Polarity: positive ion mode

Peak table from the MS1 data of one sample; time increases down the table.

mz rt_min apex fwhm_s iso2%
114.975 6.77 9.7e0 8 -
176.971 6.77 7.1e0 4 -
113.017 6.77 1.0e1 4 -
125.964 6.77 5.1e0 8 -
126.960 6.78 8.1e0 4 -
131.959 6.79 5.4e0 5 -
239.877 6.79 3.0e0 4 -
102.124 6.82 4.1e0 6 -
144.996 6.82 6.1e0 3 -
112.519 6.82 6.1e0 4 -
129.950 6.82 5.1e0 3 -
143.963 6.83 1.2e1 6 -
155.000 6.85 1.3e1 4 -
109.019 6.85 4.1e0 6 -
111.521 6.86 1.0e1 6 -
145.934 6.87 2.0e1 5 -
126.968 6.87 7.4e0 2 -
661.185 6.88 4.1e0 5 -
137.958 6.88 3.3e0 5 -
112.957 6.89 1.5e1 5 -
115.962 6.89 1.4e1 5 -
244.926 6.89 2.0e0 5 -
559.213 6.90 2.0e0 4 -
111.986 6.91 2.6e1 5 -
129.960 6.91 7.1e0 5 -
114.079 6.91 5.1e0 6 -
117.936 6.92 1.1e1 5 -
130.004 6.92 9.5e0 7 -
100.009 6.92 5.2e0 4 -
102.014 6.93 8.1e0 4 -
102.096 6.93 3.0e0 6 -
156.969 6.94 1.4e1 5 -
171.153 6.94 3.0e0 5 -
111.521 6.96 6.1e0 4 -
151.941 6.96 2.0e0 3 -
116.976 6.97 4.1e0 4 -
506.962 6.97 3.0e0 5 -
599.313 6.98 2.6e1 5 -
111.989 6.98 2.5e1 7 -
169.977 6.98 2.1e1 8 -
147.969 6.98 9.2e0 3 -
113.015 6.98 7.1e0 6 -
102.017 6.99 1.3e1 5 -
127.974 6.99 5.1e0 5 -
258.893 7.00 1.0e1 5 -
208.937 7.00 5.4e0 6 -
142.989 7.00 5.1e0 3 -
149.031 7.00 4.1e0 5 -
109.021 7.00 3.0e0 7 -
158.005 7.01 2.4e1 10 -
143.964 7.01 1.2e1 11 -
112.955 7.01 1.1e1 3 -
153.979 7.01 5.1e0 6 -
809.249 7.01 4.1e0 5 -
143.035 7.01 3.0e0 4 -
159.963 7.02 2.1e1 13 -
145.927 7.02 1.5e1 6 -
241.888 7.02 1.3e1 9 -
140.995 7.02 8.1e0 4 -
172.991 7.02 4.1e0 7 -
489.023 7.02 2.0e0 3 -
165.983 7.04 8.5e0 4 -
137.971 7.04 6.1e0 4 -
200.983 7.04 3.2e0 3 -
112.962 7.04 1.4e1 7 -
714.063 7.04 1.3e1 6 -
303.887 7.04 8.1e0 6 -
126.962 7.04 7.3e0 5 -
127.965 7.04 4.1e0 3 -
169.980 7.05 1.9e1 3 -
430.015 7.05 1.9e1 3 -
113.017 7.05 8.1e0 4 -
652.229 7.05 5.1e0 2 -
139.991 7.06 1.9e1 6 -
195.920 7.06 5.1e0 3 -
101.506 7.06 4.1e0 5 -
565.280 7.06 3.0e0 4 -
116.975 7.07 8.1e0 4 -
140.957 7.07 6.1e0 5 -
223.986 7.07 4.7e0 6 -
100.002 7.07 2.0e0 5 -
529.179 7.09 1.8e1 4 -
100.510 7.09 1.4e1 10 -
143.954 7.09 1.2e1 4 -
141.001 7.09 6.1e0 5 -
111.520 7.10 1.1e1 7 -
169.975 7.11 1.7e1 3 -
528.153 7.12 3.6e1 3 -
130.006 7.12 6.5e0 9 -
716.369 7.13 1.5e1 3 -
149.134 7.14 3.7e1 7 -
374.300 7.14 2.7e1 4 -
267.075 7.15 2.9e1 4 -
177.131 7.15 2.2e1 4 -
135.119 7.15 1.3e1 4 -
107.088 7.15 6.1e0 4 -
121.100 7.15 6.1e0 4 -
109.094 7.15 3.0e0 6 -
387.160 7.15 2.3e1 4 -
139.991 7.15 1.3e1 5 -
110.020 7.16 2.5e1 9 -
158.004 7.17 1.9e1 4 -
312.218 7.18 4.1e0 4 -
196.148 7.19 1.8e1 2 -
115.963 7.20 1.5e1 4 -
112.959 7.20 9.9e0 4 -
129.951 7.20 6.1e0 3 -
156.972 7.23 1.9e1 4 -
114.972 7.23 1.7e1 6 -
130.014 7.23 8.1e0 5 -
125.967 7.23 3.0e0 4 -
143.965 7.25 1.3e1 6 -
139.985 7.26 1.6e1 6 -
160.970 7.26 4.1e0 4 -
111.986 7.26 2.5e1 10 -
182.981 7.26 2.0e1 4 -
138.990 7.26 5.2e0 5 -
202.951 7.26 3.0e0 6 -
113.013 7.28 7.1e0 3 -
163.041 7.28 6.1e0 4 -
124.963 7.28 6.1e0 3 -
117.955 7.29 8.8e0 4 -
127.967 7.29 3.1e0 8 -
100.507 7.30 2.0e1 11 -
140.997 7.31 7.1e0 9 -
101.507 7.31 4.1e0 4 -
610.148 7.31 2.0e0 4 -
115.966 7.31 2.3e1 6 -
171.997 7.32 2.2e1 5 -
159.965 7.32 1.6e1 5 -
131.973 7.34 5.1e0 6 -
114.069 7.35 3.0e0 4 -
109.518 7.35 3.0e0 4 -
169.979 7.36 2.2e1 14 -
153.987 7.36 1.0e1 4 -
115.970 7.37 1.9e1 2 -
171.991 7.37 1.9e1 9 -
156.974 7.37 1.5e1 3 -
131.978 7.37 4.1e0 6 -
183.956 7.37 2.0e0 4 -
241.886 7.39 1.9e1 3 -
130.007 7.40 1.1e1 4 -
128.035 7.40 4.1e0 5 -
127.038 7.40 2.0e0 6 -
143.964 7.41 1.5e1 7 -
159.967 7.42 1.6e1 8 -
117.956 7.44 8.1e0 3 -
109.023 7.44 3.0e0 4 -
184.989 7.45 1.6e1 8 -
112.962 7.45 1.6e1 5 -
129.956 7.45 6.1e0 5 -
301.900 7.45 3.0e0 7 -
158.011 7.47 1.8e1 4 -
111.520 7.47 1.4e1 4 -
117.936 7.48 8.8e0 5 -
115.969 7.48 1.9e1 11 -
130.012 7.48 1.1e1 7 -
114.067 7.48 3.0e0 3 -
139.985 7.50 1.8e1 4 -
147.118 7.50 1.7e1 4 -
140.998 7.51 9.7e0 5 -
154.993 7.52 2.5e1 8 -
172.996 7.52 5.1e0 3 -
287.054 7.53 3.0e0 5 -
112.015 7.54 3.2e1 6 -
389.170 7.55 3.3e1 4 -
171.100 7.55 2.0e1 3 -
313.240 7.55 1.2e1 3 -
111.084 7.55 5.1e0 3 -
133.103 7.56 2.4e1 5 -
376.307 7.56 2.2e1 3 -
712.406 7.56 2.1e1 2 -
196.588 7.56 1.3e1 2 -
625.468 7.56 8.1e0 4 -
597.310 7.56 8.1e0 4 -
167.143 7.57 1.8e1 4 -
279.235 7.57 4.2e0 5 -
362.289 7.58 3.7e1 5 -
612.300 7.58 2.0e1 5 -
323.079 7.58 1.7e1 4 -
428.993 7.58 6.1e0 4 -
117.937 7.59 5.4e0 5 -
141.959 7.60 3.8e1 5 -
158.008 7.60 1.3e1 5 -
140.998 7.61 5.0e0 5 -
100.510 7.62 1.2e1 4 -
366.976 7.62 7.1e0 7 -
306.106 7.62 6.1e0 5 -
171.991 7.64 1.2e1 6 -
130.004 7.64 9.1e0 4 -
151.109 7.64 8.1e0 4 -
273.089 7.65 2.0e1 6 -
149.140 7.66 2.4e1 4 -
137.134 7.66 1.9e1 3 -
135.119 7.66 1.8e1 8 -
309.103 7.66 1.6e1 5 -
121.098 7.66 1.2e1 6 -
481.320 7.66 1.2e1 4 -
602.344 7.66 9.9e0 5 -
107.086 7.66 6.1e0 9 -
